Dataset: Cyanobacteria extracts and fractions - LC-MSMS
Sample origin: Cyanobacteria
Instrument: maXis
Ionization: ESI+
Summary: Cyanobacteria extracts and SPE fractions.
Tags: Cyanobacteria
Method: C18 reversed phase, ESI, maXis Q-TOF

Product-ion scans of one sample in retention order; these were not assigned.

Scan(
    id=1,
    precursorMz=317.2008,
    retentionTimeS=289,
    peaks=[
    (240.9725, 9),
    (198.9777, 21),
    (180.9653, 80),
    (163.9573, 3),
    (162.9531, 100),
    (161.0747, 4),
    (143.0637, 4),
    (134.9538, 5),
    (133.0767, 6),
    (131.0605, 5),
    (119.0608, 5),
    (105.0436, 4),
    (102.9430, 3),
    (84.9308, 35)
]
)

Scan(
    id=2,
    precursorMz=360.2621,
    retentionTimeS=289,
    peaks=[
    (360.2609, 88),
    (358.3023, 10),
    (342.2788, 6),
    (209.0998, 6),
    (204.8727, 6),
    (197.0996, 13),
    (188.8987, 5),
    (136.9522, 8),
    (136.0382, 31),
    (107.0580, 6),
    (105.0425, 100),
    (103.0268, 10)
]
)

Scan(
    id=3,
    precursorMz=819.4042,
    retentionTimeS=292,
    peaks=[
    (819.4032, 100),
    (802.3942, 8),
    (801.3951, 15),
    (784.3834, 8),
    (783.3861, 12),
    (553.2726, 8),
    (535.2554, 4),
    (467.2271, 5),
    (466.2316, 5),
    (450.2070, 4),
    (449.2029, 12),
    (333.1355, 9),
    (319.1452, 6),
    (318.1429, 24),
    (291.1251, 3),
    (267.1202, 6),
    (192.0844, 4),
    (174.0713, 6)
]
)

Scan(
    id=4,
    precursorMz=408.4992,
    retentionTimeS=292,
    peaks=[
    (401.6919, 11),
    (335.1694, 34),
    (319.1463, 24),
    (318.1425, 100),
    (291.1229, 14),
    (232.0820, 13),
    (200.0908, 19),
    (193.0884, 13),
    (192.0834, 92),
    (183.0594, 15),
    (175.0583, 13),
    (174.0721, 75),
    (157.0425, 20),
    (155.0627, 16),
    (136.9511, 18),
    (131.0600, 13),
    (129.0469, 21),
    (91.0262, 23)
]
)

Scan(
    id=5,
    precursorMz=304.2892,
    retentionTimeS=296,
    peaks=[
    (304.2886, 89),
    (302.2735, 9),
    (232.1910, 8),
    (213.2240, 11),
    (212.2212, 100),
    (164.9863, 3),
    (92.0314, 5),
    (91.0258, 84)
]
)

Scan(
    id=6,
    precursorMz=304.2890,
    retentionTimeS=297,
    peaks=[
    (304.2892, 70),
    (302.2737, 3),
    (213.2256, 10),
    (212.2208, 83),
    (92.0298, 7),
    (91.0259, 100)
]
)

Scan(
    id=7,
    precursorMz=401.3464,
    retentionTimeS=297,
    peaks=[
    (401.3451, 29),
    (373.3503, 4),
    (342.3052, 10),
    (217.1794, 5),
    (203.1623, 6),
    (191.1623, 6),
    (142.0805, 5),
    (141.0795, 100),
    (135.0948, 5),
    (133.0786, 4),
    (129.0783, 22),
    (123.0913, 4),
    (121.0752, 5),
    (113.0818, 26),
    (109.0754, 11),
    (100.0472, 8),
    (84.0511, 32),
    (70.0333, 4)
]
)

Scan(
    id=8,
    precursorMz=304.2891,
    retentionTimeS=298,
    peaks=[
    (304.2883, 76),
    (302.2859, 8),
    (237.2191, 7),
    (232.1916, 9),
    (213.2258, 7),
    (212.2213, 100),
    (171.0956, 6),
    (164.9873, 7),
    (164.9545, 6),
    (159.0971, 6),
    (146.9756, 9),
    (135.0559, 5),
    (133.0761, 6),
    (131.0609, 6),
    (119.0612, 7),
    (107.0584, 13),
    (102.9786, 5),
    (91.0260, 95)
]
)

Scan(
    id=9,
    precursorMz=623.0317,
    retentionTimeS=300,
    peaks=[
    (623.0315, 100),
    (558.0150, 25),
    (541.0073, 9),
    (540.0040, 76),
    (477.9853, 28),
    (475.9890, 15),
    (457.9790, 5),
    (455.9825, 16),
    (415.9673, 9),
    (413.9708, 9),
    (393.9637, 15),
    (351.9531, 7),
    (331.9446, 8),
    (311.9365, 4),
    (289.9329, 4),
    (269.9239, 3)
]
)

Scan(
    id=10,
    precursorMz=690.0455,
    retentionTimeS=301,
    peaks=[
    (690.0438, 26),
    (688.0493, 22),
    (434.8416, 6),
    (433.8366, 31),
    (432.8415, 14),
    (431.8417, 79),
    (430.8454, 13),
    (429.8421, 100),
    (428.8477, 5),
    (427.8429, 8),
    (420.3067, 10),
    (403.8462, 6),
    (401.8455, 6),
    (352.9209, 16),
    (350.9212, 26),
    (348.9242, 14),
    (201.1098, 8),
    (199.1334, 6)
]
)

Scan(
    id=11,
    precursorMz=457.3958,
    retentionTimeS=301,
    peaks=[
    (457.3956, 100),
    (399.3233, 11),
    (398.3201, 37),
    (381.3125, 6),
    (380.3091, 22),
    (354.3286, 2),
    (334.3019, 3),
    (282.2665, 2),
    (175.1248, 2),
    (159.0629, 2),
    (158.0601, 27),
    (117.0487, 3),
    (116.0453, 51),
    (114.0292, 3),
    (112.0501, 6),
    (88.0469, 3),
    (71.0180, 2),
    (70.0341, 6)
]
)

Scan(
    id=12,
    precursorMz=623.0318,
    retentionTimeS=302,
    peaks=[
    (623.0317, 100),
    (558.0156, 27),
    (541.0081, 9),
    (540.0041, 76),
    (477.9860, 28),
    (475.9911, 15),
    (457.9778, 4),
    (455.9839, 14),
    (415.9657, 10),
    (413.9703, 10),
    (395.9586, 4),
    (393.9637, 14),
    (351.9518, 8),
    (331.9438, 8),
    (289.9316, 4)
]
)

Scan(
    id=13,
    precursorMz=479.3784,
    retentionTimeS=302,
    peaks=[
    (479.3817, 22),
    (477.3448, 5),
    (422.3082, 7),
    (421.3084, 36),
    (420.3024, 100),
    (408.3204, 5),
    (359.2419, 5),
    (338.9007, 4),
    (240.1513, 4),
    (206.9124, 5),
    (159.0961, 7),
    (154.9620, 9),
    (123.0163, 4),
    (105.0444, 10)
]
)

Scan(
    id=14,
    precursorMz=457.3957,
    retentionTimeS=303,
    peaks=[
    (457.3953, 100),
    (399.3232, 11),
    (398.3198, 39),
    (381.3123, 6),
    (380.3094, 21),
    (354.3289, 2),
    (353.3153, 3),
    (352.3118, 8),
    (336.3158, 2),
    (334.3061, 2),
    (158.0602, 28),
    (117.0491, 4),
    (116.0455, 45),
    (114.0292, 3),
    (112.0500, 6),
    (97.0730, 2),
    (88.0471, 3),
    (70.0342, 6)
]
)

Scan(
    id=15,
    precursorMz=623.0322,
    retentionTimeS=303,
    peaks=[
    (623.0317, 100),
    (558.0151, 25),
    (541.0082, 10),
    (540.0035, 80),
    (477.9864, 29),
    (475.9892, 16),
    (457.9787, 4),
    (455.9830, 13),
    (415.9650, 10),
    (413.9716, 9),
    (393.9644, 15),
    (353.9478, 4),
    (351.9520, 6),
    (331.9449, 8),
    (289.9326, 4)
]
)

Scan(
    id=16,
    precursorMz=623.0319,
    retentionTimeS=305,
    peaks=[
    (623.0317, 100),
    (558.0147, 28),
    (541.0074, 10),
    (540.0040, 81),
    (478.9862, 4),
    (477.9854, 33),
    (475.9903, 16),
    (457.9781, 5),
    (455.9830, 16),
    (415.9666, 12),
    (413.9706, 12),
    (393.9634, 18),
    (353.9467, 4),
    (351.9512, 7),
    (331.9442, 9),
    (329.9485, 4),
    (289.9313, 6),
    (269.9237, 3)
]
)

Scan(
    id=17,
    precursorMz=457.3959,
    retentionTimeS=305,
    peaks=[
    (457.3955, 100),
    (399.3228, 11),
    (398.3199, 35),
    (381.3119, 4),
    (380.3094, 17),
    (354.3220, 2),
    (353.3142, 5),
    (352.3137, 18),
    (175.1234, 2),
    (158.0600, 22),
    (117.0473, 2),
    (116.0454, 31),
    (114.0289, 3),
    (112.0484, 3),
    (111.0918, 2),
    (97.0736, 3),
    (88.0468, 3),
    (70.0336, 3)
]
)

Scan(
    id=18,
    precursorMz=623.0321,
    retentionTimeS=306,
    peaks=[
    (623.0321, 100),
    (558.0162, 29),
    (541.0056, 9),
    (540.0042, 86),
    (478.9851, 4),
    (477.9856, 32),
    (475.9897, 19),
    (457.9792, 6),
    (455.9827, 16),
    (415.9671, 12),
    (413.9708, 13),
    (393.9640, 20),
    (353.9476, 4),
    (351.9519, 6),
    (331.9452, 11),
    (290.9155, 4),
    (289.9304, 5),
    (269.9239, 4)
]
)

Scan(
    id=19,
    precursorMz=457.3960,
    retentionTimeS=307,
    peaks=[
    (457.3967, 100),
    (399.3238, 11),
    (398.3194, 29),
    (381.3122, 6),
    (380.3097, 18),
    (353.3148, 3),
    (352.3146, 6),
    (336.3184, 3),
    (334.2998, 3),
    (247.2333, 3),
    (158.0602, 23),
    (152.9272, 2),
    (121.0760, 4),
    (117.0477, 4),
    (116.0452, 33),
    (112.0502, 3),
    (99.0169, 3),
    (70.0339, 5)
]
)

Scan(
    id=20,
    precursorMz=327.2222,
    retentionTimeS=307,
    peaks=[
    (173.1140, 38),
    (171.0971, 34),
    (161.0749, 33),
    (159.0954, 65),
    (157.0788, 73),
    (145.0787, 89),
    (144.0704, 35),
    (143.0623, 64),
    (142.0548, 37),
    (133.0775, 100),
    (131.0618, 67),
    (119.0609, 99),
    (117.0442, 37),
    (107.0589, 47),
    (105.0438, 85),
    (95.0583, 40),
    (95.0213, 49),
    (93.0413, 49)
]
)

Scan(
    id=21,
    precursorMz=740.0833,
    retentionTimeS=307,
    peaks=[
    (740.0790, 10),
    (738.0778, 8),
    (435.8545, 7),
    (433.8430, 40),
    (432.8434, 12),
    (431.8426, 100),
    (430.8484, 13),
    (429.8406, 83),
    (427.8419, 9),
    (415.0252, 7),
    (401.8552, 9),
    (352.9222, 18),
    (350.9172, 23),
    (344.9621, 6),
    (308.8477, 5),
    (299.0477, 14),
    (167.0324, 7),
    (150.0695, 6)
]
)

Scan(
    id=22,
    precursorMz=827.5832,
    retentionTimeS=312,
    peaks=[
    (827.5844, 100),
    (825.5663, 10),
    (812.5887, 8),
    (811.5895, 14),
    (809.5674, 8),
    (689.4748, 4),
    (533.1268, 4),
    (496.2573, 4),
    (493.3604, 13),
    (434.2871, 13),
    (433.8455, 5),
    (431.8374, 21),
    (429.8422, 14),
    (416.2771, 5),
    (171.0969, 5),
    (157.0856, 4),
    (140.0794, 6),
    (136.9556, 5)
]
)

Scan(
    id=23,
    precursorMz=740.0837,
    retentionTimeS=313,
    peaks=[
    (740.0832, 5),
    (738.0844, 5),
    (435.8533, 6),
    (434.8505, 4),
    (433.8454, 36),
    (432.8445, 14),
    (431.8418, 100),
    (430.8443, 12),
    (429.8414, 99),
    (428.8455, 5),
    (427.8433, 8),
    (403.8428, 4),
    (401.8434, 5),
    (374.7787, 4),
    (372.7791, 3),
    (352.9177, 8),
    (350.9196, 19),
    (348.9226, 6)
]
)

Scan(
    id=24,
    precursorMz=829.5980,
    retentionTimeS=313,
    peaks=[
    (829.5978, 100),
    (827.5799, 24),
    (812.5908, 4),
    (811.5907, 8),
    (809.5690, 2),
    (690.4844, 1),
    (689.4758, 2),
    (493.3577, 5),
    (435.2906, 2),
    (434.2872, 6),
    (433.8387, 2),
    (432.8398, 2),
    (431.8410, 6),
    (429.8462, 4),
    (416.2717, 3),
    (280.1428, 2),
    (277.1523, 2),
    (116.0433, 2)
]
)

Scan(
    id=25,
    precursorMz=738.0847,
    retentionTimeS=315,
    peaks=[
    (738.0804, 5),
    (433.8489, 26),
    (432.8456, 8),
    (431.8418, 87),
    (430.8459, 12),
    (429.8418, 100),
    (428.8507, 4),
    (427.8422, 29),
    (403.8441, 5),
    (401.8480, 4),
    (374.7802, 3),
    (372.7827, 3),
    (352.9176, 5),
    (350.9190, 23),
    (348.9212, 12),
    (308.8447, 3)
]
)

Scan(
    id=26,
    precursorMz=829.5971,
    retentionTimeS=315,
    peaks=[
    (829.5972, 100),
    (827.5795, 76),
    (812.5934, 10),
    (811.5900, 6),
    (690.4706, 11),
    (689.4725, 22),
    (493.3549, 7),
    (435.8635, 4),
    (434.8466, 6),
    (434.2831, 10),
    (433.8413, 30),
    (432.8477, 7),
    (431.8402, 70),
    (430.8413, 9),
    (429.8395, 42),
    (350.9256, 6),
    (277.1541, 4),
    (116.0422, 4)
]
)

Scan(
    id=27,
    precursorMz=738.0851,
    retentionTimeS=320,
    peaks=[
    (738.0847, 6),
    (433.8454, 26),
    (432.8426, 13),
    (431.8407, 88),
    (430.8440, 14),
    (429.8409, 100),
    (428.8456, 5),
    (427.8438, 41),
    (401.8430, 3),
    (374.7794, 4),
    (372.7820, 4),
    (368.9312, 3),
    (352.9177, 9),
    (351.9251, 4),
    (350.9207, 19),
    (348.9225, 11)
]
)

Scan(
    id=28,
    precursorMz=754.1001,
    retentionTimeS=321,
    peaks=[
    (435.8538, 6),
    (433.8444, 33),
    (432.8430, 12),
    (431.8412, 86),
    (430.8442, 13),
    (429.8416, 100),
    (428.8470, 3),
    (427.8422, 7),
    (403.8456, 3),
    (401.8475, 4),
    (352.9190, 10),
    (351.9239, 3),
    (350.9198, 20),
    (348.9218, 7)
]
)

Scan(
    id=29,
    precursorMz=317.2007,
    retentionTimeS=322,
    peaks=[
    (240.9724, 9),
    (198.9768, 23),
    (185.1146, 4),
    (180.9654, 85),
    (163.9543, 4),
    (162.9527, 100),
    (161.0755, 7),
    (157.0802, 4),
    (145.0807, 9),
    (134.9548, 4),
    (133.0776, 9),
    (131.0616, 4),
    (119.0608, 6),
    (107.0587, 7),
    (105.0431, 5),
    (102.9428, 5),
    (95.0601, 5),
    (84.9305, 24)
]
)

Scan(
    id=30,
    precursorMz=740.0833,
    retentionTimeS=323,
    peaks=[
    (740.0825, 8),
    (738.0850, 8),
    (434.8437, 3),
    (433.8401, 29),
    (432.8425, 11),
    (431.8399, 98),
    (430.8442, 14),
    (429.8417, 100),
    (428.8471, 4),
    (427.8425, 8),
    (403.8441, 3),
    (401.8439, 3),
    (352.9180, 8),
    (350.9206, 19),
    (348.9208, 7)
]
)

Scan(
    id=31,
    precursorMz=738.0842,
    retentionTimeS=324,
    peaks=[
    (738.0840, 9),
    (736.0854, 4),
    (433.8412, 19),
    (432.8438, 9),
    (431.8398, 99),
    (430.8453, 13),
    (429.8413, 100),
    (428.8468, 6),
    (427.8437, 44),
    (401.8459, 3),
    (352.9178, 7),
    (350.9210, 18),
    (348.9221, 10),
    (165.1057, 3)
]
)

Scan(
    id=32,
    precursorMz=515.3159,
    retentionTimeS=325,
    peaks=[
    (515.3156, 100),
    (481.2742, 5),
    (381.6925, 5),
    (374.8959, 7),
    (370.2956, 5),
    (362.1965, 6),
    (317.7990, 6),
    (300.8857, 5),
    (266.1364, 8),
    (236.1164, 5),
    (188.8960, 5),
    (183.0969, 6),
    (142.0580, 6),
    (123.0600, 5),
    (109.0778, 5)
]
)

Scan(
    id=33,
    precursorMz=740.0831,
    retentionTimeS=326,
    peaks=[
    (740.0826, 7),
    (738.0859, 8),
    (433.8401, 30),
    (432.8434, 12),
    (431.8401, 90),
    (430.8450, 13),
    (429.8416, 100),
    (428.8450, 4),
    (427.8422, 7),
    (403.8428, 4),
    (401.8456, 4),
    (352.9174, 9),
    (350.9198, 21),
    (348.9215, 7),
    (165.1073, 4)
]
)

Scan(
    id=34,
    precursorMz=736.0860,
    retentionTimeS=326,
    peaks=[
    (736.0845, 3),
    (433.8530, 5),
    (432.8451, 5),
    (431.8411, 57),
    (430.8445, 11),
    (429.8417, 100),
    (428.8466, 7),
    (427.8434, 37),
    (401.8446, 4),
    (350.9195, 17),
    (348.9212, 11)
]
)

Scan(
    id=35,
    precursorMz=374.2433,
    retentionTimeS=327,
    peaks=[
    (374.2428, 100),
    (343.2210, 16),
    (342.2144, 74),
    (181.0752, 19),
    (166.0479, 29),
    (152.0305, 26),
    (145.0781, 17),
    (140.0300, 23),
    (139.0282, 15),
    (136.0393, 69),
    (133.0769, 17),
    (131.0624, 32),
    (119.0611, 54),
    (107.0586, 16),
    (105.0428, 33),
    (93.0426, 22),
    (91.0270, 31),
    (82.0356, 29)
]
)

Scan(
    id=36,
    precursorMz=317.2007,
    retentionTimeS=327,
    peaks=[
    (240.9718, 11),
    (198.9773, 23),
    (180.9643, 87),
    (177.1078, 5),
    (173.1136, 5),
    (171.0980, 6),
    (162.9534, 100),
    (159.0958, 5),
    (145.0796, 6),
    (143.0617, 6),
    (135.0567, 6),
    (133.0775, 5),
    (121.0402, 5),
    (119.0618, 7),
    (107.0593, 8),
    (105.0432, 10),
    (95.0578, 8),
    (84.9307, 40)
]
)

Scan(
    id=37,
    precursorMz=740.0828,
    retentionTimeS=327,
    peaks=[
    (740.0819, 6),
    (738.0854, 5),
    (435.8533, 4),
    (434.8480, 3),
    (433.8418, 32),
    (432.8438, 13),
    (431.8409, 94),
    (430.8442, 14),
    (429.8414, 100),
    (428.8480, 4),
    (427.8443, 6),
    (403.8428, 4),
    (401.8466, 5),
    (352.9178, 11),
    (350.9207, 24),
    (348.9240, 7)
]
)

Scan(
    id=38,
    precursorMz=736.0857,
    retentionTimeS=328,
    peaks=[
    (433.8557, 6),
    (432.8501, 4),
    (431.8412, 55),
    (430.8456, 10),
    (429.8415, 100),
    (428.8473, 6),
    (427.8432, 37),
    (401.8463, 5),
    (352.9190, 5),
    (350.9196, 17),
    (348.9225, 11)
]
)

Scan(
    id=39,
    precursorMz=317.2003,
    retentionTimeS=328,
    peaks=[
    (240.9733, 14),
    (201.1085, 5),
    (198.9777, 20),
    (180.9647, 73),
    (173.1139, 5),
    (169.0820, 5),
    (162.9531, 100),
    (161.0755, 5),
    (147.0950, 6),
    (143.0612, 5),
    (133.0770, 7),
    (131.0621, 5),
    (119.0604, 11),
    (107.0586, 5),
    (95.0582, 7),
    (93.0421, 10),
    (91.0255, 6),
    (84.9304, 30)
]
)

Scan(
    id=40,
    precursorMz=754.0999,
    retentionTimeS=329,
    peaks=[
    (435.8512, 5),
    (434.8468, 3),
    (433.8421, 32),
    (432.8448, 14),
    (431.8409, 100),
    (430.8459, 14),
    (429.8416, 100),
    (427.8425, 8),
    (403.8459, 4),
    (401.8462, 4),
    (352.9189, 10),
    (350.9199, 24),
    (348.9222, 7),
    (290.8341, 3)
]
)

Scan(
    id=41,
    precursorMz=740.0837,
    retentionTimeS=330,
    peaks=[
    (740.0832, 7),
    (738.0901, 7),
    (435.8554, 3),
    (434.8502, 5),
    (433.8407, 32),
    (432.8423, 11),
    (431.8410, 96),
    (430.8491, 10),
    (429.8425, 100),
    (428.8468, 3),
    (427.8423, 8),
    (403.8449, 4),
    (352.9200, 10),
    (350.9209, 23),
    (348.9218, 9),
    (299.0499, 5),
    (290.8333, 4),
    (165.1048, 3)
]
)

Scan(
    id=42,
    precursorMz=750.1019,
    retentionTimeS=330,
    peaks=[
    (433.8556, 10),
    (432.8494, 4),
    (431.8427, 63),
    (430.8470, 13),
    (429.8423, 100),
    (428.8467, 4),
    (427.8437, 36),
    (401.8455, 3),
    (352.9171, 4),
    (350.9196, 17),
    (348.9215, 9)
]
)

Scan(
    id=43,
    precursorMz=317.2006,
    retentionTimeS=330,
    peaks=[
    (275.1359, 5),
    (240.9720, 10),
    (198.9771, 26),
    (180.9652, 74),
    (177.0710, 6),
    (162.9531, 100),
    (159.0965, 7),
    (159.0618, 5),
    (147.0932, 6),
    (145.0791, 7),
    (143.0608, 5),
    (133.0769, 7),
    (131.0615, 7),
    (119.0610, 12),
    (109.0748, 4),
    (95.0581, 5),
    (93.0408, 8),
    (84.9309, 37)
]
)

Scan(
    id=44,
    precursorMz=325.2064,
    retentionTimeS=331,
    peaks=[
    (183.0972, 28),
    (159.0956, 31),
    (157.0801, 27),
    (147.0950, 29),
    (145.0789, 55),
    (137.0738, 100),
    (133.0778, 27),
    (133.0414, 40),
    (131.0607, 37),
    (122.0459, 30),
    (121.0766, 82),
    (121.0416, 26),
    (119.0607, 49),
    (109.0753, 51),
    (107.0596, 42),
    (105.0444, 43),
    (95.0213, 32),
    (93.0425, 35)
]
)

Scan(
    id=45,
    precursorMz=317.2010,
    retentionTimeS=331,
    peaks=[
    (240.9720, 10),
    (198.9768, 28),
    (197.1159, 6),
    (180.9650, 77),
    (169.0798, 5),
    (163.0530, 5),
    (162.9527, 100),
    (161.0760, 8),
    (157.0792, 5),
    (134.9556, 6),
    (133.0779, 7),
    (131.0621, 5),
    (121.0766, 5),
    (107.0584, 5),
    (105.0422, 6),
    (93.0415, 6),
    (91.0242, 5),
    (84.9309, 24)
]
)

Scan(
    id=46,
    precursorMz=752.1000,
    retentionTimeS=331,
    peaks=[
    (435.8492, 4),
    (434.8437, 4),
    (433.8451, 24),
    (432.8467, 16),
    (431.8420, 86),
    (430.8436, 16),
    (429.8424, 100),
    (428.8476, 4),
    (427.8443, 37),
    (374.7792, 4),
    (372.7860, 4),
    (368.9326, 5),
    (352.9180, 8),
    (350.9169, 18),
    (348.9205, 15),
    (290.8335, 4)
]
)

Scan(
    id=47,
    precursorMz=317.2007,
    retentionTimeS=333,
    peaks=[
    (240.9734, 7),
    (198.9777, 26),
    (180.9649, 100),
    (163.0910, 5),
    (163.0547, 5),
    (162.9533, 100),
    (161.0771, 8),
    (157.0782, 5),
    (147.0579, 5),
    (145.0779, 8),
    (143.0628, 5),
    (133.0783, 8),
    (131.0624, 6),
    (119.0609, 10),
    (107.0598, 6),
    (105.0430, 7),
    (93.0420, 6),
    (84.9307, 30)
]
)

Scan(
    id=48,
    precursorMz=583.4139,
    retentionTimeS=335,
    peaks=[
    (583.4123, 57),
    (492.3483, 39),
    (491.3498, 100),
    (287.1909, 18),
    (221.1360, 28),
    (209.1148, 15),
    (203.1252, 14),
    (201.1466, 17),
    (195.0998, 15),
    (175.1288, 22),
    (173.1125, 22),
    (171.0961, 16),
    (165.0701, 27),
    (157.0795, 26),
    (145.0791, 32),
    (135.0939, 20),
    (119.0614, 17),
    (107.0602, 16)
]
)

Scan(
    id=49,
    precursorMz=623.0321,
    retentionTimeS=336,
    peaks=[
    (623.0320, 100),
    (558.0158, 25),
    (541.0074, 9),
    (540.0042, 78),
    (478.9867, 4),
    (477.9855, 30),
    (475.9893, 17),
    (457.9794, 5),
    (455.9837, 15),
    (415.9678, 9),
    (413.9720, 12),
    (393.9643, 17),
    (353.9463, 4),
    (351.9509, 6),
    (331.9443, 9),
    (289.9325, 5)
]
)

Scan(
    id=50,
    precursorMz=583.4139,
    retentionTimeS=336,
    peaks=[
    (583.4119, 41),
    (558.0147, 19),
    (492.3500, 42),
    (491.3483, 100),
    (221.1371, 45),
    (203.1283, 32),
    (199.1316, 19),
    (175.1281, 16),
    (171.0959, 18),
    (165.0697, 30),
    (159.0931, 23),
    (157.0805, 35),
    (147.0930, 16),
    (145.0805, 27),
    (133.0780, 17),
    (121.0760, 16),
    (119.0614, 30),
    (107.0598, 18)
]
)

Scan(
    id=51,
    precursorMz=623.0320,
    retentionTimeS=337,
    peaks=[
    (623.0319, 100),
    (558.0150, 30),
    (541.0068, 10),
    (540.0042, 80),
    (477.9858, 34),
    (475.9892, 18),
    (457.9803, 4),
    (455.9830, 16),
    (415.9667, 10),
    (413.9719, 11),
    (393.9637, 18),
    (351.9513, 8),
    (333.9405, 3),
    (331.9452, 9),
    (291.9265, 4),
    (290.9167, 4),
    (289.9317, 6),
    (269.9244, 4)
]
)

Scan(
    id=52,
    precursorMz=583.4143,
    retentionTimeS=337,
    peaks=[
    (583.4163, 45),
    (558.0207, 29),
    (492.3495, 63),
    (491.3458, 100),
    (425.2969, 19),
    (221.1371, 56),
    (209.1159, 27),
    (203.1254, 35),
    (175.1279, 25),
    (171.0981, 40),
    (165.0712, 38),
    (159.0945, 29),
    (157.0812, 23),
    (145.0782, 29),
    (135.0930, 20),
    (133.0774, 26),
    (121.0777, 21),
    (119.0600, 22)
]
)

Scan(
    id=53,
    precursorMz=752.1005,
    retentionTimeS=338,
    peaks=[
    (435.8561, 4),
    (433.8446, 22),
    (432.8453, 10),
    (431.8404, 89),
    (430.8442, 12),
    (429.8415, 100),
    (428.8463, 5),
    (427.8433, 36),
    (403.8442, 3),
    (401.8460, 4),
    (352.9176, 6),
    (350.9196, 19),
    (348.9220, 12)
]
)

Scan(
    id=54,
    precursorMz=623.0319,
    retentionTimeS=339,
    peaks=[
    (623.0321, 100),
    (558.0161, 27),
    (541.0065, 9),
    (540.0045, 77),
    (477.9850, 30),
    (475.9898, 17),
    (457.9799, 5),
    (455.9825, 17),
    (415.9685, 11),
    (413.9712, 10),
    (395.9583, 4),
    (393.9640, 15),
    (351.9521, 6),
    (331.9442, 9),
    (290.9148, 4),
    (289.9323, 5)
]
)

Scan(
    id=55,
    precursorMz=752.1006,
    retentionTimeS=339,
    peaks=[
    (435.8563, 3),
    (433.8482, 26),
    (432.8447, 9),
    (431.8405, 93),
    (430.8462, 9),
    (429.8410, 100),
    (428.8448, 4),
    (427.8442, 36),
    (403.8470, 3),
    (401.8476, 4),
    (352.9168, 5),
    (350.9215, 14),
    (348.9242, 10)
]
)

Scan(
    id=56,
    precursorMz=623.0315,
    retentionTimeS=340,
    peaks=[
    (623.0311, 100),
    (559.0179, 4),
    (558.0158, 27),
    (541.0072, 8),
    (540.0044, 79),
    (477.9859, 30),
    (475.9895, 17),
    (457.9814, 5),
    (455.9830, 17),
    (415.9666, 12),
    (413.9701, 11),
    (393.9635, 16),
    (353.9471, 4),
    (351.9526, 6),
    (331.9442, 10),
    (290.9149, 4),
    (289.9319, 6),
    (269.9246, 4)
]
)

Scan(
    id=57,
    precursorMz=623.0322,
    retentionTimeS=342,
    peaks=[
    (623.0317, 100),
    (558.0147, 26),
    (541.0081, 8),
    (540.0043, 85),
    (478.9852, 4),
    (477.9855, 33),
    (475.9902, 21),
    (457.9779, 5),
    (455.9839, 17),
    (415.9669, 11),
    (413.9701, 11),
    (395.9611, 4),
    (393.9635, 19),
    (373.9565, 4),
    (351.9532, 7),
    (333.9415, 4),
    (331.9443, 10),
    (289.9324, 5)
]
)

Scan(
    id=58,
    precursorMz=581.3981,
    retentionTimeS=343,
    peaks=[
    (581.4003, 72),
    (489.3310, 100),
    (263.1678, 27),
    (223.1342, 25),
    (221.1351, 31),
    (221.1181, 30),
    (207.1205, 27),
    (207.0995, 25),
    (203.1258, 33),
    (199.1303, 26),
    (197.1149, 34),
    (183.0972, 27),
    (171.0975, 26),
    (165.0697, 59),
    (157.0793, 36),
    (145.0782, 31),
    (119.0603, 35),
    (105.0440, 25)
]
)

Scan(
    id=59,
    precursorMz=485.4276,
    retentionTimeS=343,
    peaks=[
    (485.4254, 100),
    (483.4023, 8),
    (483.3394, 6),
    (482.3923, 16),
    (455.2997, 4),
    (426.3498, 16),
    (408.3447, 21),
    (391.1701, 4),
    (361.1162, 4),
    (331.2044, 4),
    (294.0797, 4),
    (192.0003, 5),
    (162.0726, 4),
    (158.0604, 23),
    (116.0451, 40),
    (114.0276, 4),
    (97.0754, 6),
    (88.0471, 5)
]
)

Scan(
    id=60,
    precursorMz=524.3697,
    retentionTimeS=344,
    peaks=[
    (524.3716, 21),
    (506.3582, 5),
    (341.2954, 4),
    (185.0567, 4),
    (184.0544, 100),
    (124.9755, 5),
    (104.0807, 18)
]
)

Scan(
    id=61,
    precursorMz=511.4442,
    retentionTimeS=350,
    peaks=[
    (511.4433, 100),
    (467.4595, 2),
    (454.3748, 3),
    (453.3698, 13),
    (452.3707, 32),
    (435.3578, 3),
    (434.3602, 15),
    (388.3475, 2),
    (336.3165, 2),
    (230.1109, 2),
    (217.1405, 3),
    (175.1272, 2),
    (158.0597, 15),
    (123.0571, 3),
    (116.0459, 21),
    (112.0491, 6),
    (105.0455, 2),
    (99.0150, 2)
]
)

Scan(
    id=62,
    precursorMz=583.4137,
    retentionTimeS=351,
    peaks=[
    (583.4119, 70),
    (558.0115, 23),
    (492.3519, 35),
    (491.3487, 100),
    (287.1848, 21),
    (221.1383, 29),
    (203.1260, 26),
    (197.1146, 16),
    (173.1123, 21),
    (171.0962, 16),
    (165.0717, 48),
    (163.0908, 19),
    (159.0964, 20),
    (157.0804, 27),
    (147.0968, 18),
    (145.0783, 27),
    (133.0773, 21),
    (119.0605, 16)
]
)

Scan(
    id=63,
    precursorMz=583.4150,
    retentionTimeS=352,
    peaks=[
    (583.4142, 62),
    (581.3968, 20),
    (558.0168, 18),
    (550.2566, 20),
    (492.3513, 36),
    (491.3466, 100),
    (221.1357, 32),
    (209.1145, 18),
    (207.1200, 19),
    (203.1245, 28),
    (173.1147, 19),
    (171.0958, 17),
    (165.0705, 32),
    (159.0974, 31),
    (157.0796, 23),
    (145.0788, 23),
    (133.0775, 34),
    (119.0607, 37)
]
)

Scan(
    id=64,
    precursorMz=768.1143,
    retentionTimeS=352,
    peaks=[
    (768.1155, 8),
    (766.1155, 7),
    (433.8380, 25),
    (432.8441, 14),
    (431.8391, 76),
    (430.8427, 12),
    (429.8416, 100),
    (428.8441, 3),
    (427.8418, 6),
    (352.9184, 6),
    (350.9209, 16),
    (348.9205, 5),
    (335.2477, 4)
]
)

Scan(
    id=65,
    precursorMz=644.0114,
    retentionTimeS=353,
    peaks=[
    (644.0082, 47),
    (642.4281, 42),
    (641.4220, 100),
    (550.3564, 42),
    (549.3564, 49),
    (357.1908, 28),
    (233.1371, 27),
    (223.1352, 27),
    (221.1369, 46),
    (216.1313, 27),
    (215.1219, 28),
    (211.1289, 28),
    (203.1265, 41),
    (183.0972, 44),
    (165.0709, 59),
    (157.0769, 28),
    (133.0782, 49),
    (119.0596, 27)
]
)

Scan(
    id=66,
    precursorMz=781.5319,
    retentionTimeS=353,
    peaks=[
    (781.5338, 100),
    (778.5671, 3),
    (643.4639, 3),
    (573.2852, 2),
    (467.1187, 2),
    (429.8395, 3),
    (334.2234, 3),
    (191.1257, 3),
    (184.0609, 6),
    (146.9607, 3),
    (119.0596, 2)
]
)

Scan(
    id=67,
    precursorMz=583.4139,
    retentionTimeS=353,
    peaks=[
    (583.4136, 48),
    (492.3497, 33),
    (491.3485, 100),
    (221.1368, 33),
    (209.1185, 19),
    (203.1262, 26),
    (197.1146, 16),
    (185.1123, 17),
    (183.0982, 17),
    (175.1277, 20),
    (173.1140, 16),
    (165.0698, 41),
    (159.0959, 18),
    (157.0801, 22),
    (145.0789, 26),
    (133.0764, 31),
    (131.0615, 17),
    (119.0609, 26)
]
)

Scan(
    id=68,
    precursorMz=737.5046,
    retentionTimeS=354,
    peaks=[
    (737.4999, 100),
    (735.4694, 6),
    (734.3782, 5),
    (722.3751, 4),
    (437.3079, 4),
    (431.2574, 5),
    (373.2122, 4),
    (366.2550, 4),
    (313.2628, 4),
    (299.0524, 14),
    (225.0325, 4),
    (184.0584, 4),
    (147.0432, 4),
    (142.0620, 8),
    (140.0837, 10),
    (140.0504, 4),
    (136.9550, 8),
    (133.0787, 5)
]
)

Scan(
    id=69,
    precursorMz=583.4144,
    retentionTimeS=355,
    peaks=[
    (583.4133, 65),
    (492.3496, 48),
    (491.3497, 100),
    (221.1378, 42),
    (209.1152, 22),
    (203.1250, 25),
    (197.1160, 20),
    (183.0969, 20),
    (173.1123, 23),
    (171.0968, 28),
    (165.0699, 40),
    (159.0949, 23),
    (157.0793, 23),
    (147.0938, 20),
    (145.0787, 26),
    (135.0931, 28),
    (133.0784, 27),
    (119.0608, 28)
]
)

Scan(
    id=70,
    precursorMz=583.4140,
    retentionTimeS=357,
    peaks=[
    (583.4106, 59),
    (492.3511, 35),
    (491.3490, 100),
    (425.3028, 16),
    (221.1384, 27),
    (203.1253, 16),
    (197.1174, 17),
    (185.1143, 17),
    (175.1272, 21),
    (173.1127, 26),
    (165.0700, 30),
    (159.0966, 23),
    (157.0804, 24),
    (151.0538, 15),
    (145.0792, 41),
    (121.0772, 19),
    (119.0612, 20),
    (95.0572, 15)
]
)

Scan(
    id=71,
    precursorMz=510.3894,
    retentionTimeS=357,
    peaks=[
    (510.3892, 68),
    (508.3741, 23),
    (331.2059, 4),
    (261.0993, 5),
    (200.1034, 4),
    (185.0550, 7),
    (184.0544, 100),
    (181.0076, 10),
    (171.1013, 4),
    (136.9494, 4),
    (124.9770, 18),
    (121.0749, 4),
    (116.0345, 3),
    (105.0838, 5),
    (105.0433, 6),
    (104.0804, 99),
    (89.0316, 10),
    (86.0672, 15)
]
)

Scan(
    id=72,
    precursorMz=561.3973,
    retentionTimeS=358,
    peaks=[
    (561.3947, 100),
    (559.2682, 3),
    (559.1296, 30),
    (558.4047, 6),
    (541.2776, 3),
    (441.1271, 5),
    (407.1378, 3),
    (284.1635, 3),
    (220.9285, 3),
    (204.9129, 4),
    (183.0117, 4),
    (172.9724, 3),
    (157.0782, 3),
    (134.9564, 3),
    (133.0734, 3),
    (109.0740, 3)
]
)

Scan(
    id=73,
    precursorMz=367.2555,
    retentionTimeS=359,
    peaks=[
    (185.1142, 37),
    (183.0971, 43),
    (173.1118, 49),
    (171.0976, 67),
    (169.0800, 29),
    (161.0758, 64),
    (159.0950, 65),
    (157.0795, 77),
    (147.0951, 30),
    (145.0788, 100),
    (143.0624, 44),
    (133.0782, 65),
    (131.0618, 63),
    (121.0773, 37),
    (119.0608, 77),
    (107.0594, 36),
    (105.0434, 69),
    (93.0418, 45)
]
)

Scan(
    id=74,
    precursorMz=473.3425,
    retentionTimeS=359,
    peaks=[
    (473.3407, 100),
    (471.2926, 3),
    (471.2479, 3),
    (363.1606, 3),
    (188.8984, 4),
    (142.0600, 3),
    (135.0957, 4),
    (133.0767, 4),
    (119.0584, 4),
    (105.0455, 3),
    (91.0271, 4)
]
)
